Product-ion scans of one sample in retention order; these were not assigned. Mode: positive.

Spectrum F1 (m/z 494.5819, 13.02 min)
strong (>30%): 226.953
medium (5-30%): 123.038 140.043 190.138 324.131 325.200 363.792 377.246 405.216 405.333 424.799 427.237 459.379 479.326 491.326 491.388 492.278 492.329

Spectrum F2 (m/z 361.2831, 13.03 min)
strong (>30%): 60.005 123.965 146.036 153.068 158.962 167.101 176.040 226.962 227.018 275.116 275.199 303.220 305.143 317.171 331.207 337.112 347.922 359.186

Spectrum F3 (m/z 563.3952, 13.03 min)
strong (>30%): 226.951
medium (5-30%): 158.963 221.075 223.095 261.152 278.843 282.311 307.966 321.198 327.177 431.371 465.191 522.639 542.550 560.960 561.344 561.420 561.885

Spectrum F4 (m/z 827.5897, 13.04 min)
strong (>30%): 759.570 760.576
medium (5-30%): 158.964 226.948 317.212 319.147 319.187 362.918 420.881 422.883 481.422 490.871 522.594 625.530 687.077 761.581 825.531 825.683

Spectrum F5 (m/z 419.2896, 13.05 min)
strong (>30%): 125.118 135.001 153.817 155.009 158.963 171.000 177.126 209.070 235.126 261.187 263.127 287.196 357.208 361.199 389.179 417.245 417.289 417.378

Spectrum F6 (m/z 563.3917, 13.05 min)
strong (>30%): 226.951
medium (5-30%): 158.964 159.974 226.919 230.927 277.145 282.318 283.330 319.108 335.144 357.148 502.429 561.340 561.351 561.384 561.445 561.544 561.694

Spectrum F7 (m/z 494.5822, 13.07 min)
strong (>30%): 134.002 158.964 172.979 193.085 205.090 221.113 225.222 226.947 237.099 238.249 251.125 254.283 274.186 282.102 308.154 318.784 428.321 434.381

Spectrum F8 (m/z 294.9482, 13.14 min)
strong (>30%): 158.962 226.947
medium (5-30%): 70.975 161.025 161.137 179.102 181.078 189.082 190.096 191.107 218.034 233.149 237.131 249.091 262.178 266.150 271.089 292.120

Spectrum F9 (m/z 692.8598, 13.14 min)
strong (>30%): 226.949
medium (5-30%): 158.960 162.945 218.915 221.225 286.900 294.937 352.895 353.048 354.897 362.922 430.904 502.691 508.545 613.372 656.502 690.753 691.352

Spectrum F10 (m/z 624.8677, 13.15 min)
strong (>30%): 216.921 226.951 621.423
medium (5-30%): 124.087 158.963 218.128 277.169 286.902 294.968 352.897 362.930 366.910 368.887 420.891 438.287 483.278 551.760 592.393

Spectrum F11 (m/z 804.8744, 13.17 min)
strong (>30%): 226.949 362.923 430.912 498.902 634.873 770.833
medium (5-30%): 227.950 242.926 293.248 364.926 440.152 500.904 566.890 599.317 611.314 635.876 698.617 702.861

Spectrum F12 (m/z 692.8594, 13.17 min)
strong (>30%): 158.964 185.112 216.920 218.917 226.951 242.921 352.891 570.882
medium (5-30%): 165.084 183.089 190.154 276.133 283.142 354.896 362.919 420.881 634.947 690.000

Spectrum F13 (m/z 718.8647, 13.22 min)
strong (>30%): 226.952 242.925 308.882 378.897 446.889 451.259
medium (5-30%): 89.050 182.120 256.947 310.917 311.891 364.944 383.200 419.263 430.913 469.253 522.581 715.642

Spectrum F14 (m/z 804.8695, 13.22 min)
strong (>30%): 226.954 259.156 260.970 295.137 326.997 334.701 362.926 363.117 378.934 430.914 496.587 519.237 522.593 600.847 702.876 763.483 802.499
medium (5-30%): 297.158

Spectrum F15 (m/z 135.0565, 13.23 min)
strong (>30%): 106.065 121.088
medium (5-30%): 122.094 122.964

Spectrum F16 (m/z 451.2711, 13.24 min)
strong (>30%): 132.991 163.158 178.994 193.061 214.919 214.949 235.136 244.889 259.137 307.115 328.962 329.168 341.236 374.839 379.357 405.218 448.305 449.283

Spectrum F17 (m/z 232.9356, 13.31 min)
strong (>30%): 105.074 158.927
medium (5-30%): 81.969 96.929 112.921 115.052 125.889 125.983 127.889 130.934 132.909 133.066 148.071 170.922 176.933 178.110 189.874 207.064

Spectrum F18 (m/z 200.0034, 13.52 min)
strong (>30%): 116.931 116.982 120.953 122.950 134.939 138.957 140.956 150.955 150.984 156.960 158.970 159.947 165.965 174.985 175.984 176.986 181.934 186.861

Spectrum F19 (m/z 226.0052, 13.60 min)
strong (>30%): 98.966 100.934 104.962 118.938 122.944 126.967 132.903 135.947 138.963 141.112 141.936 144.901 156.979 166.956 174.984 177.911 184.966
medium (5-30%): 143.930

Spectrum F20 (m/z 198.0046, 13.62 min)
strong (>30%): 106.994 120.955 121.920 125.932 129.987 138.957 138.983 139.946 149.952 156.964 158.968 174.974 177.981
medium (5-30%): 65.964 113.941 122.951 153.960 175.971

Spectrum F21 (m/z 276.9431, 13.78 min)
strong (>30%): 115.962 151.045 152.954 154.937 156.993 184.975 185.932 192.058 198.934 200.938 215.024 216.940 234.954 236.952 240.930 249.925 252.960 253.839

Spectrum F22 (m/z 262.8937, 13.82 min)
strong (>30%): 114.980 125.979 130.082 134.941 136.920 142.950 148.918 161.957 162.099 164.914 181.980 190.965 196.994 220.886 221.920 244.954 245.910 261.111

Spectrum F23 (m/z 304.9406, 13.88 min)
strong (>30%): 128.067 156.081 160.920 174.945 199.941 203.889 206.887 207.033 209.878 211.093 212.913 245.894 250.892 259.886 263.902 265.902 292.918 295.031

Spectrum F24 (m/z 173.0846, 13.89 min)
strong (>30%): 108.963 120.944 134.944 135.940 138.954 142.943 153.018 155.897 156.960
medium (5-30%): 152.952 156.978 157.954

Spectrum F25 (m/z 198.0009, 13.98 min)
strong (>30%): 106.992 122.950 138.957 156.977 167.966 174.969
medium (5-30%): 96.939 112.955 116.974 120.952 128.954 135.946 137.007 140.955 156.960 158.964 176.973 188.976

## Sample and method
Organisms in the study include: Acropora, Porites
Mass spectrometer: maXis
Study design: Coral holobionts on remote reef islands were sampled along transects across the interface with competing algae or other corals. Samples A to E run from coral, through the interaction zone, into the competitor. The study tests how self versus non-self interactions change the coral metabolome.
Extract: 70% methanol
Method: maXis qTOF positive mode
Transect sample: B
Material: coral or algae tissue disc
Setting: Flint island
Project: Southern Line Islands Coral Interactions metabolome
MassIVE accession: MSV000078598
